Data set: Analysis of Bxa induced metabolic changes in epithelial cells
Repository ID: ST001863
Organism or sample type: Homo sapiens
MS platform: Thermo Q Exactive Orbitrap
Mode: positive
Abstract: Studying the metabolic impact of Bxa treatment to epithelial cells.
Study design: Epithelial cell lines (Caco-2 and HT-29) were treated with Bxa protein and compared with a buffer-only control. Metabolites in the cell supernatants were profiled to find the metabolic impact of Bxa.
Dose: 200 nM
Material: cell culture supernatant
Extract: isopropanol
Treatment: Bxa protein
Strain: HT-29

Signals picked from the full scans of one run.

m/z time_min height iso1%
520.135 8.11 2.1e4 -
528.122 8.11 2.0e4 -
543.619 8.11 1.8e4 -
711.168 8.11 7.2e4 25
627.143 8.11 4.4e4 44
787.206 8.11 3.2e4 51
559.091 8.11 2.1e4 -
203.114 8.12 5.5e4 -
76.076 8.12 4.1e4 -
516.152 8.12 3.2e4 42
353.084 8.12 1.9e4 -
331.102 8.12 1.8e4 -
505.161 8.12 7.5e4 -
168.006 8.14 5.2e4 -
173.453 8.16 2.8e4 -
102.055 8.17 1.2e5 -
477.162 8.17 5.7e4 20
293.146 8.17 5.5e4 14
331.093 8.17 3.9e4 -
129.066 8.17 3.3e4 -
85.028 8.17 2.5e4 -
147.632 8.17 1.9e4 -
219.134 8.17 4.0e4 -
347.065 8.17 1.8e4 -
483.179 8.18 2.6e4 -
70.065 8.20 7.6e4 -
153.035 8.20 4.0e4 -
169.054 8.20 3.8e4 -
503.097 8.21 3.4e4 -
171.062 8.21 3.0e4 -
703.682 8.21 2.2e4 -
217.130 8.22 1.9e4 -
74.096 8.23 6.5e4 -
516.152 8.23 3.8e4 14
202.069 8.24 2.3e4 -
144.102 8.24 2.2e4 -
130.086 8.25 3.5e4 -
160.034 8.25 3.4e4 -
443.117 8.26 1.2e5 30
535.632 8.26 3.5e4 38
479.051 8.26 3.3e4 -
457.069 8.26 2.5e4 -
527.644 8.26 6.5e4 105
451.104 8.26 2.8e4 36
399.251 8.26 2.4e4 -
346.010 8.26 2.2e4 -
647.102 8.26 2.2e4 18
175.119 8.26 1.9e4 -
146.980 8.27 2.6e4 -
247.174 8.27 2.2e4 -
84.044 8.27 1.8e5 -
122.081 8.27 1.3e5 -
611.670 8.27 5.5e4 9
427.079 8.27 3.1e4 12
120.065 8.27 3.1e4 -
180.087 8.27 3.0e4 -
186.112 8.27 1.8e4 -
74.096 8.28 9.8e4 4
353.117 8.28 2.9e4 25
228.196 8.28 2.6e4 -
310.999 8.28 2.4e4 -
196.170 8.28 2.0e5 -
152.071 8.29 4.4e4 -
330.301 8.29 2.2e4 28
150.058 8.29 1.8e4 -
248.164 8.30 6.4e4 -
595.130 8.30 2.0e4 -
240.121 8.30 3.6e4 15
226.952 8.30 2.2e4 -
317.325 8.30 2.0e4 -
276.144 8.31 4.9e4 14
259.028 8.31 3.0e4 -
327.015 8.31 3.0e4 -
118.086 8.32 1.7e5 -
268.052 8.33 2.1e4 -
124.087 8.35 1.3e5 -
154.059 8.36 1.3e5 -
207.207 8.37 2.6e4 -
243.184 8.38 4.0e4 -
160.133 8.38 1.4e5 8
198.185 8.39 1.9e5 -
322.110 8.40 3.6e4 14
453.180 8.40 3.2e4 16
438.180 8.40 2.0e4 -
416.198 8.40 1.5e5 14
90.055 8.40 1.4e5 -
133.074 8.40 4.8e4 -
176.041 8.40 2.6e4 -
547.267 8.40 2.6e4 -
307.110 8.40 2.2e4 -
152.022 8.41 2.6e4 -
561.198 8.41 2.5e4 -
524.217 8.42 8.2e4 22
430.129 8.42 3.9e4 -
160.097 8.42 3.1e4 -
222.112 8.42 2.0e4 -
196.170 8.42 1.7e5 -
393.147 8.42 1.2e5 13
632.235 8.42 6.4e4 22
566.701 8.42 6.4e4 -
